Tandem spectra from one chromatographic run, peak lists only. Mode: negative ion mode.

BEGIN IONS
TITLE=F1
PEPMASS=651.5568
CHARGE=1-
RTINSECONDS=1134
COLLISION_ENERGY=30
71.052 895
94.912 999
130.853 809
143.185 759
253.857 862
601.305 901
END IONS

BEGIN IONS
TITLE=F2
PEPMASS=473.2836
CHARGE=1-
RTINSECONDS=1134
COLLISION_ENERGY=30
59.014 276
100.073 70
180.931 71
233.102 80
300.950 79
473.282 999
END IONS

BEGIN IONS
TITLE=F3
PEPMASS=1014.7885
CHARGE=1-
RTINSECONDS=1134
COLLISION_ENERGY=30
165.959 93
169.848 97
220.904 85
279.232 128
281.250 999
297.729 112
303.234 225
305.251 99
370.192 104
405.279 125
694.292 94
832.368 88
1014.797 635
END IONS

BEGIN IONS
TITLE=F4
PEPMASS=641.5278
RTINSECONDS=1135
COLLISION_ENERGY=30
94.997 999
185.051 438
END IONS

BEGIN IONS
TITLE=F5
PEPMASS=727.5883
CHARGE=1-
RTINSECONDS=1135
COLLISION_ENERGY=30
121.029 692
219.837 117
279.232 120
281.250 199
316.144 112
666.639 205
667.643 999
END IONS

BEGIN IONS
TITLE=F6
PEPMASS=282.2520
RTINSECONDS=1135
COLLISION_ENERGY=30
131.838 60
190.876 71
201.029 79
282.252 999
END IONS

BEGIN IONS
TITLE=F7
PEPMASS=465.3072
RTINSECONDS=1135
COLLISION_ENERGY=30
59.014 999
61.988 91
143.073 73
163.957 70
182.060 68
310.714 88
405.288 323
END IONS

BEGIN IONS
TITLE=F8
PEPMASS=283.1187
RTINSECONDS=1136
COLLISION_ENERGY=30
83.050 999
END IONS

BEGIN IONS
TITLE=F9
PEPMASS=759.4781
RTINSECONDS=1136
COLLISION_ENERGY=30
92.895 55
121.030 390
152.997 223
227.859 75
275.203 95
277.215 136
279.233 312
303.233 999
304.238 149
305.249 384
698.660 99
END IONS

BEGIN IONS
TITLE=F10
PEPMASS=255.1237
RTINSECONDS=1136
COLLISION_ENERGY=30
119.102 965
255.122 999
END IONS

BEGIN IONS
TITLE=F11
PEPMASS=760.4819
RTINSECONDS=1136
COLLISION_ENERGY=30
121.029 143
123.963 89
152.996 294
154.942 123
235.799 92
277.218 261
279.232 278
303.233 999
304.236 449
305.250 321
306.250 142
345.979 126
472.308 121
END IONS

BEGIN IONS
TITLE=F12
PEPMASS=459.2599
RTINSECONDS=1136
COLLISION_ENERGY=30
57.035 231
59.014 999
61.988 272
355.359 251
END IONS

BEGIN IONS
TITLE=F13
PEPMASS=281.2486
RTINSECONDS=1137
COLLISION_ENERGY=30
281.141 6
281.165 5
281.183 10
281.249 999
281.330 7
END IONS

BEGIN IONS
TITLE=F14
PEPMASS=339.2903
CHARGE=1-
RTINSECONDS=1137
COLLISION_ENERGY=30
54.043 90
339.289 999
END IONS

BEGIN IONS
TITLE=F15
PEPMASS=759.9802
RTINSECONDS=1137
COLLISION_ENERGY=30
121.029 111
152.997 351
163.171 84
277.218 301
279.234 456
303.234 999
304.237 291
305.250 505
439.225 143
END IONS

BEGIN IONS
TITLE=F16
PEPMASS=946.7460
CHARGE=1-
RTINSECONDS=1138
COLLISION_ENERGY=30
117.479 780
287.457 999
818.175 950
END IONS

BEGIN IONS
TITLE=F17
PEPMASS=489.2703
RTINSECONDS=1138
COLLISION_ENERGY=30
59.014 999
61.989 446
87.009 381
97.066 327
109.006 296
130.068 295
201.828 367
252.114 370
428.888 315
END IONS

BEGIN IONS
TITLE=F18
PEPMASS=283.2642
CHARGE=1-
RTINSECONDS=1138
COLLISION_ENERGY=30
201.025 7
283.264 999
END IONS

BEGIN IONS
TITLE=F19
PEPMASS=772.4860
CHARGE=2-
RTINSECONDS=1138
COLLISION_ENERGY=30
152.996 136
259.244 23
303.194 16
303.233 999
304.237 209
305.249 367
306.252 100
311.162 10
439.226 131
440.231 32
441.244 41
471.902 10
1241.720 12
1242.749 13
1289.393 10
END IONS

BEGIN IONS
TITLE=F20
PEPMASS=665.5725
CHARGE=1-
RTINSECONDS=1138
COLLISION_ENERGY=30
177.000 829
410.400 987
481.068 910
634.626 999
END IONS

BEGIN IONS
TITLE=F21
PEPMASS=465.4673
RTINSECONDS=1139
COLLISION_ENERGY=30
59.014 999
61.988 170
84.043 64
405.286 365
406.291 78
465.470 359
END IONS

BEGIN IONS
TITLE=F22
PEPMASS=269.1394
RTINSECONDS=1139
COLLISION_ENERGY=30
59.014 999
END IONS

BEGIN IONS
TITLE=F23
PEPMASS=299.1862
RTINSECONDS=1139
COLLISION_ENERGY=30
59.014 772
87.009 679
217.004 999
239.160 316
END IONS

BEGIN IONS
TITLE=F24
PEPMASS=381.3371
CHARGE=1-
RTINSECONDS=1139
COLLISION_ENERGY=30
61.988 287
71.667 170
92.553 193
108.331 214
110.443 177
151.213 178
217.003 366
381.340 999
END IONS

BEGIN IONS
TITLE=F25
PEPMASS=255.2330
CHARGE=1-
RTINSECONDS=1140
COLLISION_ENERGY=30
173.046 6
255.233 999
END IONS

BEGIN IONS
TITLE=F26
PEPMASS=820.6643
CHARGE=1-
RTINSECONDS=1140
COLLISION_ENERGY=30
141.017 999
233.235 46
254.163 34
459.957 42
END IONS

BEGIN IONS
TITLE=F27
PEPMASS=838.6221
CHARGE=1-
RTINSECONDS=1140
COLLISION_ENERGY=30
100.934 999
101.934 36
158.975 719
159.066 32
159.977 41
234.164 23
268.169 29
445.381 31
END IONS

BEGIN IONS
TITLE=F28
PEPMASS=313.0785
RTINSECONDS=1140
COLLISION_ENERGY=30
59.014 263
87.009 106
91.022 999
END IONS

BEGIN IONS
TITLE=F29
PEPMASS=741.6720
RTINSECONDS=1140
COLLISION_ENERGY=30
104.960 20
165.877 20
253.218 48
254.222 23
281.249 47
395.401 28
396.393 33
438.431 78
439.433 120
450.434 44
451.437 88
478.082 20
645.636 49
649.636 22
663.643 36
679.647 65
680.648 167
681.654 999
682.659 45
END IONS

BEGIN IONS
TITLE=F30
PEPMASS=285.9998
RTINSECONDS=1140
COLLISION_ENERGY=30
59.014 999
65.951 149
83.114 161
150.185 188
END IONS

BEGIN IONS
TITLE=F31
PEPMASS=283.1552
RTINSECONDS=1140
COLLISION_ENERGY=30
201.024 999
END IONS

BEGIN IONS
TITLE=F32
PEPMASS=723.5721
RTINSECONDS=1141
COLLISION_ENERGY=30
178.063 999
254.727 133
529.548 135
663.654 462
664.624 298
723.573 540
END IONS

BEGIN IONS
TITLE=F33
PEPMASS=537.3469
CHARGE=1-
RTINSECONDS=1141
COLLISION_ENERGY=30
59.014 999
61.989 456
91.991 416
123.988 371
219.188 409
270.229 385
477.327 909
END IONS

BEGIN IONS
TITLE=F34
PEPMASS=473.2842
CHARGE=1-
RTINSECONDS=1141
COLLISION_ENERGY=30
59.014 270
97.066 74
473.281 999
END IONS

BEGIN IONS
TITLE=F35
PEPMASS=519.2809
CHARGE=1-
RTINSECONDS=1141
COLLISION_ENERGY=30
59.014 896
60.977 670
97.067 861
113.061 999
END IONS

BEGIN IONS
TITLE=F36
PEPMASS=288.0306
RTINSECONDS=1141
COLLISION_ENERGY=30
59.014 999
185.963 38
203.973 94
226.861 13
227.973 161
228.980 54
229.990 12
END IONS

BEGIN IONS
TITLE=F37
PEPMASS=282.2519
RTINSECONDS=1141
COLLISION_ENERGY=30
67.000 65
76.897 53
201.025 87
282.251 999
END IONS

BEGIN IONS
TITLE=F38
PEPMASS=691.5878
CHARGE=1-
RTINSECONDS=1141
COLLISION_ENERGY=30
101.419 962
124.585 999
143.658 948
348.845 972
355.786 942
680.592 953
END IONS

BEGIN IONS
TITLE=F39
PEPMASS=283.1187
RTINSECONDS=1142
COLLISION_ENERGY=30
201.024 999
END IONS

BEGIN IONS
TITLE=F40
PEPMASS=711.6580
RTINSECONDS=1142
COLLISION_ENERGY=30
79.075 501
241.218 245
253.217 238
270.246 199
379.394 222
380.397 356
397.372 257
398.373 218
424.417 146
425.402 683
426.403 999
440.410 151
441.416 175
451.434 119
453.415 209
468.438 407
469.445 712
480.442 217
481.447 513
651.630 537
675.653 125
693.659 190
END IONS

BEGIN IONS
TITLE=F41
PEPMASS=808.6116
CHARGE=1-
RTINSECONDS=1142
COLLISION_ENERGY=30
100.934 999
158.976 686
192.027 206
430.025 252
449.101 262
END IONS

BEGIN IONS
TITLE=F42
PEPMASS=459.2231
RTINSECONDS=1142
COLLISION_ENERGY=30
50.485 314
51.473 314
59.014 999
73.029 245
77.140 267
87.009 331
121.635 279
END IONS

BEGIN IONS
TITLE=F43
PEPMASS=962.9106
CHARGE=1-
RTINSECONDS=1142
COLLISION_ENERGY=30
557.599 125
633.815 153
678.640 999
END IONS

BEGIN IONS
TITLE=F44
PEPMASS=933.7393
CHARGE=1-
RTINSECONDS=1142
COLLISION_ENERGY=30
159.315 213
283.266 999
678.635 287
928.879 237
END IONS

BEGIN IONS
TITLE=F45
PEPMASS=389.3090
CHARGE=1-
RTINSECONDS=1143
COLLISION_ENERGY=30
59.014 999
87.008 20
112.120 14
369.282 24
END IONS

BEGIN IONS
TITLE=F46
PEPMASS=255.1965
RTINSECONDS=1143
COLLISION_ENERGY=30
87.008 111
255.199 999
END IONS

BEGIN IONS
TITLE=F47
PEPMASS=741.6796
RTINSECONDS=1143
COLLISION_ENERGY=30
152.997 145
158.067 103
253.215 130
281.252 151
303.233 113
317.083 115
329.181 116
439.438 142
587.612 108
669.454 128
680.657 148
681.654 999
END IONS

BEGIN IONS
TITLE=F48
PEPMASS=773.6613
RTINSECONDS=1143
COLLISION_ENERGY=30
152.996 278
162.133 35
164.937 39
267.235 72
301.217 50
303.233 999
303.275 70
304.237 386
305.248 414
306.253 198
439.224 61
713.680 162
743.329 45
END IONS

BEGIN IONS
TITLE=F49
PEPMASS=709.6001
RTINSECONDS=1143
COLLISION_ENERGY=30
78.964 64
223.207 45
241.217 46
249.223 40
270.246 33
379.397 71
380.387 59
381.390 42
397.371 40
406.404 148
407.409 205
424.418 55
425.400 231
440.411 35
468.445 119
480.444 113
601.611 35
617.613 48
619.627 81
648.631 81
649.634 999
650.625 57
END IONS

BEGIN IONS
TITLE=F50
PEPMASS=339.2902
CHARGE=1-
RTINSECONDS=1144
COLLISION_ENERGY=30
50.052 122
50.946 126
84.108 134
189.924 124
283.900 124
339.288 999
END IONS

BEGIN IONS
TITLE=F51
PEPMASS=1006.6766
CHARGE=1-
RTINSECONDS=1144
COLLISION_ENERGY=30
184.973 206
277.219 999
278.222 809
281.249 603
394.305 225
395.217 194
762.162 187
END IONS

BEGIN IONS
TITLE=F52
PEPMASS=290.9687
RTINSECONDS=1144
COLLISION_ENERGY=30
56.301 68
59.014 140
60.220 58
61.988 999
67.560 66
70.106 63
75.141 63
83.848 59
166.561 70
194.679 73
202.383 61
251.542 67
END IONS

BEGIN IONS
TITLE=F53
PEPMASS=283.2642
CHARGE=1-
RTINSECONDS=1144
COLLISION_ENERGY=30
201.026 7
283.264 999
END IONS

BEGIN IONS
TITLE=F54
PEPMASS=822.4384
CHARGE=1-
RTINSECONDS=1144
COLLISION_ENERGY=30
101.129 939
115.822 732
388.671 999
388.732 934
END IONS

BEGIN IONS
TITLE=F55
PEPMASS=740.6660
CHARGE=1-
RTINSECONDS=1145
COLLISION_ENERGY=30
152.995 161
210.159 174
281.209 166
281.247 237
301.219 194
303.233 238
344.222 163
368.107 152
393.771 152
435.497 189
612.732 168
680.647 223
681.652 999
END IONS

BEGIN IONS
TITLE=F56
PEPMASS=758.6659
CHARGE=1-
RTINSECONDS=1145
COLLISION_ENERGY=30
85.766 17
108.718 15
111.290 15
121.029 999
152.412 17
217.530 17
303.232 34
744.906 16
END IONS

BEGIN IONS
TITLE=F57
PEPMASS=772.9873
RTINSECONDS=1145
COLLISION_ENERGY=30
122.850 24
152.996 233
184.813 26
257.226 28
301.218 58
303.233 999
304.236 239
305.249 540
305.289 50
306.253 110
307.258 32
411.856 26
426.408 31
428.916 29
439.228 83
441.241 57
712.673 280
713.671 52
END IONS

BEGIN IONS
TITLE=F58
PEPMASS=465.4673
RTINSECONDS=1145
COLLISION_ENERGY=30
59.014 999
61.988 167
405.286 335
465.469 739
END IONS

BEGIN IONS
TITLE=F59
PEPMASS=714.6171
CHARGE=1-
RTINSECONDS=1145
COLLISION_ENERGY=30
104.299 429
170.620 547
233.266 445
678.654 999
END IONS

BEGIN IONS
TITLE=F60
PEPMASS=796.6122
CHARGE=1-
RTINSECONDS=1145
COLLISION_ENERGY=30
97.066 77
100.934 999
157.020 63
158.976 531
175.789 60
376.340 60
472.489 61
END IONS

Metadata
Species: Caenorhabditis elegans
Mass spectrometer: Thermo Orbitrap ID-X Tribrid
Method: negative mode lipidomics, C18
Medium: NGM plates with OP50, 51 mM NaCl
Time: day 1 adult
Genotype: wild type
Material: whole worms (day 1 adults)
Run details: sample source: C.Elegans tissue
Project: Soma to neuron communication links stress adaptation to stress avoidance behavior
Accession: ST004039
